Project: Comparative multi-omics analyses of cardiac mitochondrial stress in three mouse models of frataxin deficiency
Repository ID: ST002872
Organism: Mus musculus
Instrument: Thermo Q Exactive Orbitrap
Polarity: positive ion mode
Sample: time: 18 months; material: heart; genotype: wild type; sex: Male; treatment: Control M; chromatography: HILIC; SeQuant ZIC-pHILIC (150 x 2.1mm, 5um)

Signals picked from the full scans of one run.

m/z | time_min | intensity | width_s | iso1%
313.064 | 14.33 | 2.7e5 | 15 | 12
397.103 | 14.33 | 7.9e4 | 16 | -
128.954 | 14.33 | 5.5e4 | 33 | -
335.046 | 14.33 | 3.6e4 | 12 | -
336.140 | 14.33 | 3.3e4 | 17 | -
433.024 | 14.33 | 2.8e4 | 9 | -
249.072 | 14.38 | 1.8e5 | 15 | -
156.138 | 14.38 | 5.7e4 | 351 | -
271.054 | 14.38 | 3.3e4 | 12 | -
164.107 | 14.38 | 2.7e4 | 213 | -
264.011 | 14.38 | 2.5e4 | 30 | -
193.144 | 14.40 | 8.0e4 | 383 | -
412.005 | 14.44 | 7.5e4 | 13 | -
191.128 | 14.44 | 2.6e4 | 87 | -
746.099 | 14.46 | 1.4e5 | 18 | -
332.020 | 14.49 | 7.3e4 | 17 | -
768.081 | 14.49 | 3.0e4 | 18 | -
757.057 | 14.49 | 2.5e4 | 11 | -
385.068 | 14.51 | 3.1e5 | 16 | 9
113.060 | 14.51 | 2.8e4 | 115 | -
735.076 | 14.51 | 2.7e4 | 11 | -
747.102 | 14.53 | 4.3e4 | 17 | -
158.621 | 14.55 | 8.0e4 | 28 | -
316.952 | 14.55 | 5.3e4 | 22 | -
509.973 | 14.55 | 5.0e4 | 15 | -
350.031 | 14.55 | 4.9e4 | 16 | -
705.064 | 14.55 | 2.6e4 | 7 | -
260.001 | 14.57 | 9.7e4 | 20 | -
244.024 | 14.57 | 4.9e4 | 20 | -
252.977 | 14.57 | 2.9e4 | 13 | -
137.983 | 14.60 | 5.4e4 | 13 | -
257.933 | 14.60 | 4.1e4 | 13 | -
142.939 | 14.62 | 1.8e5 | 20 | -
183.965 | 14.62 | 1.4e5 | 20 | -
355.057 | 14.62 | 9.4e4 | 19 | -
133.028 | 14.62 | 3.3e4 | 13 | -
360.013 | 14.64 | 2.6e5 | 17 | -
262.888 | 14.64 | 8.4e4 | 17 | -
444.032 | 14.64 | 6.7e4 | 21 | -
606.085 | 14.64 | 6.6e4 | 16 | -
204.033 | 14.64 | 5.5e4 | 16 | -
320.020 | 14.64 | 4.8e4 | 15 | -
390.080 | 14.64 | 4.5e4 | 16 | -
356.076 | 14.64 | 4.4e4 | 25 | -
381.995 | 14.64 | 3.9e4 | 16 | -
479.961 | 14.64 | 3.6e4 | 11 | -
284.197 | 14.64 | 3.2e4 | 67 | -
297.907 | 14.71 | 2.7e4 | 17 | -
164.921 | 14.73 | 7.9e4 | 24 | -
262.897 | 14.73 | 4.2e4 | 24 | -
689.122 | 14.73 | 4.0e4 | 13 | -
133.097 | 14.75 | 3.2e5 | 23 | -
114.070 | 14.75 | 2.6e4 | 32 | -
189.135 | 14.77 | 1.6e5 | 20 | -
193.097 | 14.77 | 2.6e4 | 21 | -
133.076 | 14.79 | 3.2e4 | 15 | -
327.086 | 14.82 | 3.7e4 | 13 | -
316.961 | 14.82 | 3.3e4 | 57 | -
290.207 | 14.84 | 8.6e4 | 24 | -
203.151 | 14.84 | 4.2e4 | 23 | -
259.961 | 14.86 | 7.4e4 | 59 | -
262.907 | 14.86 | 6.6e4 | 57 | -
297.917 | 14.86 | 4.5e4 | 61 | -
300.984 | 14.86 | 2.6e4 | 11 | -
240.925 | 14.88 | 4.0e4 | 53 | -
128.082 | 14.91 | 5.1e4 | 349 | -
154.098 | 14.91 | 2.8e4 | 168 | -
169.134 | 14.91 | 2.7e4 | 110 | -
104.107 | 14.93 | 3.1e5 | 12 | -
117.102 | 14.93 | 7.7e4 | 227 | -
156.113 | 14.93 | 7.3e4 | 9 | -
101.107 | 14.93 | 7.3e4 | 8 | -
120.102 | 14.93 | 6.0e4 | 47 | -
146.093 | 14.93 | 2.7e4 | 15 | -
183.975 | 14.95 | 9.8e4 | 168 | -
275.025 | 15.02 | 3.9e4 | 21 | -
87.055 | 15.02 | 2.7e4 | 116 | -
163.108 | 15.02 | 2.6e4 | 15 | -
236.998 | 15.04 | 3.0e5 | 20 | 7
127.087 | 15.04 | 8.9e4 | 360 | -
141.102 | 15.04 | 3.8e4 | 340 | -
114.070 | 15.04 | 2.7e4 | 25 | -
332.149 | 15.04 | 2.6e4 | 41 | -
165.102 | 15.06 | 3.6e4 | 329 | -
229.155 | 15.06 | 3.1e4 | 44 | -
183.077 | 15.06 | 2.9e4 | 307 | -
297.007 | 15.08 | 5.1e4 | 20 | -
123.594 | 15.08 | 5.1e4 | 18 | -
258.980 | 15.08 | 3.8e4 | 18 | -
316.051 | 15.10 | 1.2e5 | 20 | 21
268.163 | 15.10 | 1.1e5 | 24 | -
199.039 | 15.10 | 6.1e4 | 259 | -
297.057 | 15.10 | 5.8e4 | 18 | -
260.172 | 15.10 | 5.3e4 | 24 | -
354.007 | 15.10 | 4.5e4 | 20 | -
313.034 | 15.10 | 4.2e4 | 17 | -
356.957 | 15.10 | 3.6e4 | 21 | -
833.242 | 15.10 | 2.7e4 | 134 | -
366.140 | 15.10 | 2.7e4 | 19 | -
370.052 | 15.10 | 2.6e4 | 47 | -
332.029 | 15.10 | 2.6e4 | 12 | -
209.092 | 15.10 | 2.5e4 | 235 | -
306.076 | 15.13 | 1.6e5 | 16 | -
247.179 | 15.13 | 6.0e4 | 22 | -
328.057 | 15.13 | 4.7e4 | 15 | -
167.118 | 15.13 | 3.7e4 | 309 | -
318.040 | 15.13 | 2.5e4 | 15 | -
187.097 | 15.13 | 2.5e4 | 110 | -
178.036 | 15.19 | 2.8e4 | 215 | -
218.154 | 15.21 | 2.5e4 | 100 | -
424.102 | 15.28 | 2.0e5 | 16 | 18
243.983 | 15.28 | 3.4e4 | 61 | -
97.076 | 15.30 | 7.8e4 | 357 | -
118.123 | 15.30 | 3.1e4 | 286 | -
159.611 | 15.32 | 5.8e4 | 32 | -
486.064 | 15.35 | 1.6e5 | 15 | 12
446.084 | 15.35 | 5.5e4 | 15 | -
487.214 | 15.35 | 4.6e4 | 17 | -
508.046 | 15.35 | 4.4e4 | 16 | -
340.019 | 15.53 | 2.7e4 | 12 | -
325.161 | 15.57 | 1.1e5 | 20 | -
142.050 | 15.59 | 4.0e4 | 344 | -
188.128 | 15.68 | 3.9e4 | 330 | -
147.107 | 15.73 | 9.3e4 | 17 | -
324.063 | 15.73 | 4.4e4 | 27 | -
174.124 | 15.73 | 3.4e4 | 23 | -
483.006 | 15.73 | 3.3e4 | 27 | -
310.115 | 15.73 | 2.5e4 | 129 | -
138.103 | 15.73 | 2.5e4 | 36 | -
234.077 | 15.75 | 1.6e5 | 169 | -
286.108 | 15.75 | 6.7e4 | 24 | -
180.045 | 15.75 | 5.1e4 | 128 | -
363.047 | 15.75 | 3.0e4 | 16 | -
309.227 | 15.75 | 2.8e4 | 144 | -
202.144 | 15.75 | 2.6e4 | 172 | -
358.201 | 15.77 | 2.6e5 | 17 | -
215.223 | 15.77 | 1.7e5 | 68 | 16
291.113 | 15.77 | 1.1e5 | 24 | -
249.103 | 15.77 | 5.0e4 | 24 | -
267.113 | 15.77 | 3.5e4 | 25 | -
313.095 | 15.77 | 3.3e4 | 20 | -
349.063 | 15.77 | 3.0e4 | 25 | -
387.019 | 15.77 | 2.7e4 | 24 | -
191.077 | 15.79 | 3.4e5 | 24 | -
169.095 | 15.79 | 3.0e5 | 21 | -
327.080 | 15.79 | 9.5e4 | 28 | -
289.054 | 15.79 | 9.3e4 | 24 | -
413.165 | 15.79 | 6.2e4 | 17 | -
329.069 | 15.79 | 5.5e4 | 25 | -
178.123 | 15.79 | 4.1e4 | 354 | -
365.036 | 15.79 | 4.0e4 | 25 | -
331.165 | 15.79 | 3.6e4 | 19 | -
315.188 | 15.79 | 3.4e4 | 17 | -
429.142 | 15.79 | 3.0e4 | 12 | -
385.029 | 15.79 | 2.9e4 | 21 | -
293.218 | 15.79 | 2.9e4 | 12 | -
387.031 | 15.79 | 2.8e4 | 25 | -
333.169 | 15.79 | 2.8e4 | 20 | -
346.045 | 15.79 | 2.7e4 | 25 | -
245.081 | 15.81 | 6.2e4 | 24 | -
251.085 | 15.81 | 4.8e4 | 27 | -
311.036 | 15.81 | 4.5e4 | 27 | -
340.190 | 15.81 | 3.0e4 | 16 | -
415.153 | 15.81 | 2.9e4 | 8 | -
99.092 | 15.81 | 2.8e4 | 34 | -
231.092 | 15.81 | 2.5e4 | 13 | -
129.102 | 15.84 | 2.2e5 | 46 | -
148.110 | 15.84 | 1.0e5 | 19 | -
229.103 | 15.84 | 8.7e4 | 24 | -
147.118 | 15.84 | 6.1e4 | 21 | -
267.063 | 15.84 | 2.8e4 | 20 | -
147.119 | 15.86 | 8.6e4 | 19 | -
598.069 | 15.86 | 5.8e4 | 19 | -
147.105 | 15.86 | 3.6e4 | 17 | -
359.204 | 15.86 | 3.6e4 | 17 | -
267.072 | 15.86 | 3.4e4 | 24 | -
307.161 | 15.86 | 2.7e4 | 20 | -
128.071 | 15.88 | 1.8e5 | 343 | -
84.081 | 15.88 | 1.6e5 | 37 | -
183.113 | 15.88 | 2.9e4 | 244 | -
148.119 | 15.88 | 2.8e4 | 16 | -
158.165 | 15.90 | 1.4e5 | 120 | -
114.069 | 15.90 | 5.3e4 | 15 | -
136.039 | 15.97 | 6.4e4 | 263 | -
111.092 | 15.97 | 4.4e4 | 349 | -
208.075 | 15.99 | 5.1e4 | 250 | -
207.077 | 15.99 | 3.5e4 | 249 | -
222.112 | 15.99 | 2.8e4 | 290 | -
74.071 | 16.01 | 1.3e5 | 92 | -
178.050 | 16.01 | 4.1e4 | 315 | -
162.066 | 16.03 | 3.2e4 | 275 | -
154.005 | 16.06 | 2.6e4 | 68 | -
220.118 | 16.10 | 2.6e4 | 99 | -
167.093 | 16.10 | 2.5e4 | 46 | -
114.111 | 16.15 | 3.7e4 | 283 | -
140.071 | 16.17 | 6.0e4 | 354 | -
124.051 | 16.17 | 3.8e4 | 334 | -
168.102 | 16.17 | 2.8e4 | 219 | -
163.087 | 16.19 | 4.1e4 | 348 | -
210.113 | 16.19 | 3.2e4 | 306 | -
